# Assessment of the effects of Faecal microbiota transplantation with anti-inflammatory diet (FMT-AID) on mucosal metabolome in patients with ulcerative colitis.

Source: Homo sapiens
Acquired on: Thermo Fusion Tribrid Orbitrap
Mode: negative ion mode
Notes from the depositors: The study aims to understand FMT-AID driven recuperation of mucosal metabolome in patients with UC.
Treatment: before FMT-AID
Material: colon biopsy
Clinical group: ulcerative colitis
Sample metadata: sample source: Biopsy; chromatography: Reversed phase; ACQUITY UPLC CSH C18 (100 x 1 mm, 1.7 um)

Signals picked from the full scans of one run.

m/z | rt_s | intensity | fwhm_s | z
130.087 | 154 | 7.7e4 | 25 | -
244.060 | 154 | 3.3e4 | 21 | -
200.056 | 154 | 3.2e4 | 27 | -
290.065 | 154 | 3.1e4 | 25 | -
299.135 | 154 | 3.1e4 | 16 | -
373.020 | 154 | 2.1e4 | 18 | -
554.124 | 154 | 1.6e4 | 21 | -
349.089 | 154 | 1.5e4 | 23 | -
491.194 | 154 | 1.1e4 | 7 | -
72.267 | 154 | 1.0e4 | 23 | -
335.073 | 154 | 9.5e3 | 14 | -
419.026 | 154 | 9.2e3 | 20 | -
540.043 | 154 | 9.0e3 | 18 | -
347.073 | 154 | 8.1e3 | 20 | -
301.021 | 154 | 7.9e3 | 11 | -
379.037 | 155 | 9.5e4 | 18 | 1
406.105 | 155 | 7.9e4 | 14 | 1
331.079 | 155 | 4.0e4 | 20 | -
276.018 | 155 | 3.9e4 | 20 | -
110.025 | 155 | 3.4e4 | 28 | -
289.077 | 155 | 3.3e4 | 27 | -
375.026 | 155 | 2.8e4 | 25 | -
191.946 | 155 | 2.8e4 | 112 | -
243.069 | 155 | 2.7e4 | 27 | -
289.014 | 155 | 2.5e4 | 21 | -
243.021 | 155 | 2.3e4 | 21 | -
269.059 | 155 | 2.2e4 | 18 | -
307.055 | 155 | 2.1e4 | 23 | -
333.032 | 155 | 1.6e4 | 23 | -
140.035 | 155 | 1.6e4 | 106 | -
396.105 | 155 | 1.5e4 | 14 | -
328.033 | 155 | 1.2e4 | 16 | -
401.120 | 155 | 1.2e4 | 12 | -
374.157 | 155 | 1.1e4 | 9 | -
319.000 | 155 | 1.1e4 | 18 | -
123.946 | 155 | 1.0e4 | 92 | -
377.956 | 155 | 1.0e4 | 18 | -
441.008 | 155 | 9.8e3 | 12 | -
327.024 | 155 | 8.5e3 | 12 | -
275.010 | 157 | 9.8e4 | 23 | 1
321.015 | 157 | 8.2e4 | 20 | 1
360.099 | 157 | 4.3e4 | 16 | -
173.538 | 157 | 3.9e4 | 11 | -
363.107 | 157 | 2.4e4 | 14 | -
289.076 | 157 | 2.3e4 | 23 | -
474.092 | 157 | 2.1e4 | 12 | -
412.061 | 157 | 1.6e4 | 12 | -
541.062 | 157 | 1.6e4 | 12 | -
231.020 | 157 | 1.5e4 | 20 | -
365.103 | 157 | 9.4e3 | 12 | -
317.021 | 157 | 8.8e3 | 12 | -
278.018 | 159 | 2.8e4 | 21 | -
389.003 | 159 | 2.6e4 | 14 | -
284.026 | 159 | 2.3e4 | 21 | -
260.045 | 159 | 2.2e4 | 21 | -
455.972 | 159 | 1.7e4 | 20 | -
324.992 | 159 | 1.4e4 | 12 | -
167.035 | 159 | 1.4e4 | 16 | -
428.086 | 159 | 1.2e4 | 12 | -
280.014 | 159 | 1.1e4 | 14 | -
198.075 | 159 | 9.9e3 | 12 | -
326.972 | 159 | 8.5e3 | 16 | -
326.981 | 159 | 8.3e3 | 11 | -
164.957 | 161 | 5.5e4 | 114 | -
342.997 | 161 | 1.4e4 | 18 | -
118.998 | 161 | 1.3e4 | 99 | -
438.985 | 161 | 1.1e4 | 12 | -
456.990 | 161 | 1.0e4 | 12 | -
203.050 | 161 | 1.0e4 | 11 | -
201.088 | 161 | 9.4e3 | 11 | -
88.988 | 162 | 7.6e4 | 112 | -
72.993 | 162 | 5.0e4 | 131 | -
166.015 | 162 | 2.6e4 | 101 | -
147.066 | 164 | 2.2e4 | 16 | -
437.967 | 164 | 1.5e4 | 18 | -
234.986 | 164 | 1.4e4 | 62 | -
285.121 | 164 | 1.0e4 | 7 | -
98.956 | 166 | 2.7e4 | 192 | -
248.910 | 166 | 9.4e3 | 66 | -
357.924 | 166 | 9.2e3 | 28 | -
274.973 | 166 | 8.2e3 | 25 | -
222.041 | 168 | 3.4e4 | 12 | -
162.893 | 168 | 1.7e4 | 124 | -
189.021 | 168 | 1.1e4 | 124 | -
155.874 | 168 | 1.1e4 | 30 | -
168.981 | 168 | 9.8e3 | 108 | -
150.026 | 168 | 9.0e3 | 59 | -
199.098 | 168 | 8.4e3 | 98 | -
164.947 | 170 | 5.5e4 | 92 | -
157.901 | 170 | 3.1e4 | 43 | -
239.067 | 170 | 2.6e4 | 20 | -
196.985 | 170 | 1.5e4 | 27 | -
142.914 | 170 | 1.4e4 | 30 | -
174.077 | 170 | 8.0e3 | 14 | -
146.938 | 171 | 3.3e4 | 73 | -
281.950 | 171 | 2.2e4 | 11 | -
226.928 | 171 | 1.8e4 | 98 | -
235.945 | 171 | 1.5e4 | 11 | -
104.021 | 171 | 1.5e4 | 71 | -
320.887 | 171 | 8.6e3 | 67 | -
166.018 | 171 | 8.2e3 | 27 | -
174.023 | 173 | 3.4e4 | 14 | -
242.011 | 173 | 2.9e4 | 12 | -
197.032 | 173 | 2.9e4 | 37 | -
186.904 | 173 | 2.5e4 | 30 | -
173.007 | 173 | 2.1e4 | 76 | -
203.946 | 173 | 1.5e4 | 66 | -
303.981 | 173 | 1.0e4 | 9 | -
142.953 | 173 | 9.7e3 | 55 | -
221.030 | 173 | 8.5e3 | 46 | -
136.892 | 173 | 8.4e3 | 66 | -
307.856 | 173 | 8.2e3 | 41 | -
252.916 | 173 | 8.2e3 | 27 | -
105.017 | 175 | 3.2e4 | 69 | -
307.891 | 175 | 2.4e4 | 71 | -
133.050 | 175 | 2.4e4 | 23 | -
336.060 | 175 | 1.9e4 | 18 | -
229.083 | 175 | 1.7e4 | 14 | -
291.884 | 175 | 1.5e4 | 71 | -
288.157 | 175 | 1.4e4 | 35 | -
309.880 | 175 | 8.3e3 | 46 | -
182.998 | 177 | 3.4e4 | 18 | -
241.892 | 177 | 1.9e4 | 64 | -
205.933 | 177 | 1.4e4 | 73 | -
167.003 | 177 | 1.4e4 | 11 | -
232.945 | 177 | 1.3e4 | 85 | -
437.849 | 177 | 1.0e4 | 57 | -
485.162 | 177 | 1.0e4 | 12 | -
224.104 | 177 | 9.4e3 | 25 | -
171.027 | 178 | 5.1e4 | 11 | -
226.918 | 178 | 2.9e4 | 87 | -
241.883 | 178 | 2.7e4 | 71 | -
261.851 | 178 | 2.3e4 | 69 | -
369.000 | 178 | 1.8e4 | 183 | -
232.998 | 178 | 1.7e4 | 9 | -
104.954 | 178 | 1.5e4 | 85 | -
163.941 | 178 | 1.4e4 | 73 | -
214.988 | 178 | 1.4e4 | 16 | -
247.963 | 178 | 1.3e4 | 9 | -
73.970 | 178 | 1.2e4 | 187 | -
352.009 | 178 | 1.2e4 | 9 | -
180.982 | 178 | 9.9e3 | 12 | -
309.870 | 178 | 9.4e3 | 64 | -
288.120 | 178 | 8.6e3 | 27 | -
208.932 | 178 | 8.2e3 | 83 | -
417.174 | 180 | 8.9e4 | 16 | 1
190.928 | 180 | 7.2e4 | 76 | -
284.021 | 180 | 6.6e4 | 12 | -
301.011 | 180 | 3.0e4 | 11 | -
258.916 | 180 | 1.5e4 | 69 | -
303.084 | 180 | 1.3e4 | 25 | -
369.861 | 180 | 1.3e4 | 62 | -
345.992 | 180 | 1.2e4 | 11 | -
305.932 | 180 | 1.1e4 | 27 | -
160.939 | 180 | 1.0e4 | 73 | -
221.082 | 180 | 9.1e3 | 137 | -
203.936 | 180 | 8.8e3 | 57 | -
91.013 | 182 | 4.4e4 | 12 | -
89.033 | 182 | 1.5e4 | 27 | -
232.029 | 182 | 1.4e4 | 11 | -
126.020 | 182 | 1.2e4 | 474 | -
198.993 | 182 | 1.0e4 | 34 | -
100.004 | 182 | 9.0e3 | 160 | -
251.938 | 182 | 8.8e3 | 71 | -
286.908 | 182 | 8.7e3 | 32 | -
116.942 | 182 | 8.6e3 | 302 | -
198.936 | 184 | 6.1e4 | 75 | -
189.932 | 184 | 1.4e4 | 87 | -
291.865 | 184 | 1.3e4 | 64 | -
143.933 | 184 | 1.3e4 | 60 | -
126.905 | 184 | 9.3e3 | 28 | -
227.894 | 184 | 9.2e3 | 69 | -
102.949 | 184 | 8.7e3 | 71 | -
369.104 | 186 | 2.7e4 | 16 | -
248.900 | 186 | 1.6e4 | 76 | -
188.093 | 186 | 1.1e4 | 28 | -
144.103 | 186 | 1.1e4 | 23 | -
161.894 | 186 | 9.7e3 | 76 | -
116.914 | 186 | 8.7e3 | 115 | -
170.941 | 186 | 8.3e3 | 66 | -
159.939 | 187 | 6.9e4 | 76 | -
184.916 | 187 | 3.0e4 | 87 | -
112.999 | 187 | 2.1e4 | 75 | -
233.947 | 187 | 1.5e4 | 76 | -
190.888 | 187 | 1.3e4 | 169 | -
248.919 | 187 | 1.2e4 | 71 | -
359.871 | 187 | 1.0e4 | 67 | -
164.895 | 187 | 8.5e3 | 92 | -
116.931 | 187 | 8.1e3 | 39 | -
361.091 | 189 | 4.4e4 | 18 | -
186.929 | 189 | 2.3e4 | 82 | -
257.078 | 189 | 2.2e4 | 18 | -
232.915 | 189 | 1.3e4 | 75 | -
351.062 | 189 | 1.0e4 | 20 | -
163.897 | 189 | 8.5e3 | 46 | -
599.098 | 189 | 8.4e3 | 50 | -
378.081 | 189 | 7.8e3 | 12 | -
142.996 | 191 | 2.9e4 | 112 | -
219.931 | 191 | 1.3e4 | 64 | -
98.025 | 191 | 1.3e4 | 473 | -
196.941 | 191 | 9.2e3 | 55 | -
197.940 | 191 | 7.8e3 | 59 | -
207.015 | 193 | 4.7e4 | 126 | -
166.051 | 193 | 3.5e4 | 20 | -
179.936 | 193 | 2.3e4 | 73 | -
352.854 | 193 | 2.1e4 | 71 | -
372.189 | 193 | 1.1e4 | 34 | -
330.131 | 193 | 1.1e4 | 12 | -
420.841 | 193 | 9.1e3 | 66 | -
536.185 | 193 | 8.7e3 | 11 | -
633.127 | 194 | 7.3e4 | 14 | 1
129.936 | 194 | 2.0e4 | 75 | -
655.109 | 194 | 2.0e4 | 16 | -
664.057 | 194 | 1.9e4 | 11 | 1
138.987 | 194 | 1.9e4 | 78 | -
196.985 | 194 | 1.7e4 | 27 | -
119.947 | 194 | 1.5e4 | 60 | -
649.092 | 194 | 1.4e4 | 12 | -
67.905 | 194 | 1.2e4 | 11 | -
177.021 | 194 | 9.0e3 | 35 | -
199.072 | 196 | 4.1e4 | 12 | -
257.914 | 196 | 3.2e4 | 71 | -
151.008 | 196 | 1.9e4 | 11 | -
125.035 | 196 | 1.5e4 | 32 | -
188.888 | 196 | 9.5e3 | 69 | -
145.931 | 198 | 1.3e5 | 83 | -
218.067 | 198 | 1.6e4 | 16 | -
325.862 | 198 | 1.3e4 | 62 | -
213.038 | 198 | 1.2e4 | 7 | -
347.040 | 198 | 1.1e4 | 67 | -
403.879 | 198 | 1.0e4 | 64 | -
384.936 | 198 | 8.3e3 | 69 | -
424.818 | 198 | 8.0e3 | 67 | -
91.013 | 200 | 4.3e4 | 18 | -
173.926 | 200 | 3.0e4 | 73 | 1
90.995 | 200 | 2.8e4 | 44 | -
472.166 | 200 | 1.7e4 | 11 | -
83.050 | 200 | 1.4e4 | 12 | -
231.099 | 200 | 1.2e4 | 11 | -
166.924 | 200 | 1.2e4 | 85 | -
356.831 | 200 | 1.1e4 | 67 | -
95.025 | 200 | 1.1e4 | 112 | -
162.934 | 200 | 1.0e4 | 46 | -
171.103 | 200 | 9.6e3 | 119 | -
139.004 | 200 | 9.0e3 | 82 | -
142.929 | 200 | 8.9e3 | 69 | -
299.919 | 200 | 8.2e3 | 64 | -
135.902 | 200 | 8.1e3 | 51 | -
264.137 | 202 | 9.1e4 | 18 | -
157.012 | 202 | 4.4e4 | 82 | -
118.927 | 202 | 3.6e4 | 498 | -
204.942 | 202 | 2.8e4 | 64 | -
375.878 | 202 | 1.7e4 | 66 | -
332.125 | 202 | 1.0e4 | 16 | -
254.917 | 202 | 9.3e3 | 76 | -
282.036 | 202 | 8.1e3 | 59 | -
238.932 | 202 | 7.9e3 | 44 | -
378.919 | 203 | 3.4e4 | 71 | -
127.015 | 203 | 3.4e4 | 354 | -
197.902 | 203 | 1.6e4 | 71 | -
309.109 | 203 | 1.5e4 | 23 | -
159.894 | 203 | 1.2e4 | 128 | -
328.904 | 203 | 1.1e4 | 66 | -
219.078 | 205 | 8.4e4 | 12 | 1
275.880 | 205 | 1.8e4 | 75 | -
287.065 | 205 | 1.6e4 | 11 | -
223.119 | 205 | 1.1e4 | 11 | -
143.935 | 205 | 8.4e3 | 66 | -
286.970 | 205 | 8.4e3 | 67 | -
225.897 | 207 | 3.5e4 | 73 | -
146.923 | 207 | 3.1e4 | 57 | -
383.115 | 207 | 2.7e4 | 12 | -
371.901 | 207 | 2.6e4 | 71 | -
102.933 | 207 | 1.2e4 | 25 | -
116.931 | 207 | 1.1e4 | 60 | -
237.930 | 207 | 1.1e4 | 99 | -
433.872 | 207 | 1.0e4 | 62 | -
187.889 | 207 | 8.5e3 | 85 | -
192.929 | 209 | 6.0e4 | 73 | -
245.114 | 209 | 1.8e4 | 12 | -
289.886 | 209 | 1.6e4 | 67 | -
204.967 | 209 | 1.5e4 | 108 | -
88.004 | 209 | 1.3e4 | 379 | -
376.086 | 209 | 1.1e4 | 80 | -
421.884 | 209 | 1.0e4 | 64 | -
286.908 | 209 | 8.8e3 | 28 | -
336.891 | 209 | 8.1e3 | 46 | -
309.857 | 209 | 7.9e3 | 66 | -
310.931 | 210 | 6.3e4 | 78 | -
157.051 | 210 | 5.4e4 | 35 | -
304.914 | 210 | 3.8e4 | 76 | -
316.948 | 210 | 2.6e4 | 76 | -
305.018 | 210 | 2.6e4 | 75 | -
236.930 | 210 | 2.5e4 | 75 | -
218.982 | 210 | 1.8e4 | 85 | -
440.889 | 210 | 1.2e4 | 67 | -
418.980 | 210 | 1.1e4 | 37 | -
202.108 | 210 | 1.0e4 | 18 | -
164.039 | 210 | 9.5e3 | 67 | -
142.925 | 210 | 9.0e3 | 60 | -
182.998 | 210 | 8.1e3 | 16 | -
248.961 | 212 | 6.1e4 | 82 | -
194.924 | 212 | 2.4e4 | 71 | -
178.949 | 212 | 2.1e4 | 92 | -
260.916 | 212 | 1.9e4 | 69 | -
314.088 | 212 | 1.8e4 | 35 | -
404.015 | 212 | 1.4e4 | 35 | -
230.049 | 212 | 1.4e4 | 11 | -
228.997 | 212 | 1.4e4 | 103 | -
410.032 | 212 | 1.1e4 | 41 | -
360.128 | 212 | 9.7e3 | 14 | -
311.834 | 212 | 9.3e3 | 53 | -
372.226 | 212 | 8.4e3 | 14 | -
302.052 | 214 | 1.2e5 | 43 | 1
342.044 | 214 | 6.8e4 | 41 | 1
292.140 | 214 | 5.6e4 | 20 | 1
233.931 | 214 | 3.8e4 | 75 | -
353.896 | 214 | 3.1e4 | 71 | -
113.989 | 214 | 2.6e4 | 82 | -
304.034 | 214 | 2.3e4 | 21 | -
275.919 | 214 | 2.2e4 | 69 | -
201.088 | 214 | 1.5e4 | 16 | -
609.076 | 214 | 1.5e4 | 23 | -
148.919 | 214 | 1.4e4 | 75 | -
237.908 | 214 | 1.0e4 | 69 | -
303.084 | 214 | 9.0e3 | 9 | -
277.877 | 214 | 8.7e3 | 32 | -
200.056 | 214 | 8.7e3 | 50 | -
227.067 | 216 | 5.5e4 | 11 | -
303.914 | 216 | 5.2e4 | 71 | -
290.063 | 216 | 4.7e4 | 11 | -
263.044 | 216 | 4.2e4 | 12 | -
102.957 | 216 | 3.6e4 | 87 | -
841.266 | 216 | 1.9e4 | 12 | 2
257.078 | 216 | 1.8e4 | 11 | -
286.050 | 216 | 1.4e4 | 9 | -
141.019 | 216 | 1.3e4 | 380 | -
446.906 | 216 | 1.3e4 | 69 | -
283.913 | 216 | 1.1e4 | 62 | -
258.183 | 216 | 1.0e4 | 18 | -
325.901 | 216 | 9.3e3 | 67 | -
188.056 | 216 | 8.9e3 | 27 | -
285.909 | 217 | 1.2e5 | 75 | -
129.976 | 217 | 4.4e4 | 90 | -
365.884 | 217 | 2.9e4 | 71 | -
160.044 | 217 | 1.5e4 | 14 | -
922.293 | 217 | 1.5e4 | 11 | 2
102.020 | 217 | 1.5e4 | 300 | -
265.041 | 217 | 1.4e4 | 9 | -
322.887 | 217 | 1.1e4 | 66 | -
443.866 | 217 | 9.1e3 | 57 | -
251.976 | 217 | 8.8e3 | 35 | -
127.004 | 217 | 8.3e3 | 71 | -
329.839 | 217 | 7.9e3 | 59 | -
146.966 | 219 | 1.3e5 | 59 | -
239.903 | 219 | 1.3e5 | 71 | -
335.891 | 219 | 6.0e4 | 71 | -
91.013 | 219 | 4.5e4 | 9 | -
559.249 | 219 | 2.7e4 | 25 | -
372.902 | 219 | 2.0e4 | 69 | -
379.163 | 219 | 1.6e4 | 14 | -
500.200 | 219 | 1.5e4 | 14 | -
282.006 | 219 | 9.6e3 | 20 | -
310.105 | 219 | 9.4e3 | 7 | -
284.991 | 219 | 8.5e3 | 53 | -
565.048 | 219 | 8.4e3 | 57 | -
132.868 | 219 | 8.1e3 | 64 | -
385.868 | 219 | 7.9e3 | 55 | -
205.936 | 221 | 2.4e4 | 76 | -
246.887 | 221 | 2.2e4 | 87 | -
379.057 | 221 | 2.0e4 | 34 | -
418.097 | 221 | 1.9e4 | 39 | -
373.192 | 221 | 1.5e4 | 20 | -
402.200 | 221 | 1.3e4 | 16 | -
497.201 | 221 | 1.2e4 | 18 | -
427.184 | 221 | 1.1e4 | 18 | -
88.012 | 221 | 9.4e3 | 359 | -
429.211 | 221 | 8.1e3 | 7 | -
213.038 | 223 | 1.9e4 | 12 | -
312.073 | 223 | 1.6e4 | 46 | -
118.933 | 223 | 1.3e4 | 448 | -
301.152 | 223 | 1.0e4 | 12 | -
670.354 | 223 | 8.8e3 | 9 | -
310.057 | 225 | 2.9e4 | 28 | -
224.079 | 225 | 2.2e4 | 7 | -
154.975 | 225 | 1.3e4 | 37 | -
114.990 | 225 | 9.1e3 | 78 | -
240.903 | 225 | 8.6e3 | 66 | -
243.947 | 225 | 8.5e3 | 78 | -
411.012 | 226 | 9.4e4 | 9 | 1
313.092 | 226 | 7.5e4 | 9 | -
451.121 | 226 | 7.3e4 | 18 | 1
91.013 | 226 | 3.8e4 | 9 | -
312.106 | 226 | 2.6e4 | 9 | -
479.000 | 226 | 2.4e4 | 9 | -
364.067 | 226 | 2.4e4 | 7 | -
460.995 | 226 | 1.9e4 | 7 | -
330.083 | 226 | 1.4e4 | 9 | -
496.242 | 226 | 1.3e4 | 11 | -
226.966 | 226 | 1.1e4 | 71 | -
